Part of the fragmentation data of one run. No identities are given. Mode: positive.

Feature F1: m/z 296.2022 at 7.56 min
     Mass    height
-------------------
  139.058       828
  145.021      1048
  161.069      2004
  163.032      2324
  181.042      1396
  183.084      2184
  189.051       775
  205.099      2798
  207.060      4201
  208.067       715
  215.029      1042
  225.069       828
  233.076      1937
  251.087      4008
  274.192       601
  277.105      3527
  278.109       808
  296.203      9999

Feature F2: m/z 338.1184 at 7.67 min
     Mass    height
-------------------
  161.068      2217
  207.062      4458
  338.121      9999

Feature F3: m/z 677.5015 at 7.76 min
     Mass    height
-------------------
  337.114      1759
  338.117       313
  361.250        57
  361.282        70
  365.075        62
  365.148      3454
  366.150       681
  631.405        70
  649.444        62
  675.429        94
  675.484       141
  677.501      9999

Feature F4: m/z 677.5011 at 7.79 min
     Mass    height
-------------------
  337.065        84
  337.114      2490
  338.117       490
  365.146      4616
  366.151       831
  367.155        91
  631.407        99
  675.442       121
  677.499      9999

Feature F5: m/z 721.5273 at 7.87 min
     Mass    height
-------------------
  337.113       219
  365.147       227
  718.510       213
  719.473       542
  721.528      9999

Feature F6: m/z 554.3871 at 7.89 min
     Mass    height
-------------------
  133.090       246
  551.384       552
  554.386      9999

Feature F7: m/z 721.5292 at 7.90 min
     Mass    height
-------------------
  309.138       331
  337.109       439
  407.068       613
  718.463       634
  719.500       642
  721.529      9999

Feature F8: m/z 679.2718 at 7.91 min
     Mass    height
-------------------
  337.114      4665
  338.118       966
  339.121       223
  365.146      9999
  366.148      2153
  367.150       380
  391.304       129
  675.381       117
  676.469       120
  677.276       138
  677.363       204
  677.501      6645

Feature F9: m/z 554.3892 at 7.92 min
     Mass    height
-------------------
  293.119       259
  551.374       568
  551.881       302
  552.359       259
  554.386      9999

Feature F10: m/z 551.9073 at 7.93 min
     Mass    height
-------------------
  337.096       648
  549.390      9999
  550.391      4653

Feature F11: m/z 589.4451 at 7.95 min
     Mass    height
-------------------
   81.071       124
  393.359       132
  411.374      9999
  412.377      2175
  413.379       228
  429.381       360
  589.444      4025

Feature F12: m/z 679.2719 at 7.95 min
     Mass    height
-------------------
  243.106       251
  337.115      4763
  338.119       774
  339.116       163
  365.145      9999
  366.150      2178
  367.154       214
  677.252       147
  677.499      5703

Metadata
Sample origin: Homo sapiens
Instrument: maXis
Preparation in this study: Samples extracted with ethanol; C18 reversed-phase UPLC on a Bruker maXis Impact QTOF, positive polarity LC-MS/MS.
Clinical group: healthy late preterm infant
Method: C18 RP-UPLC maXis Impact positive mode
Material: skin swab
Accession: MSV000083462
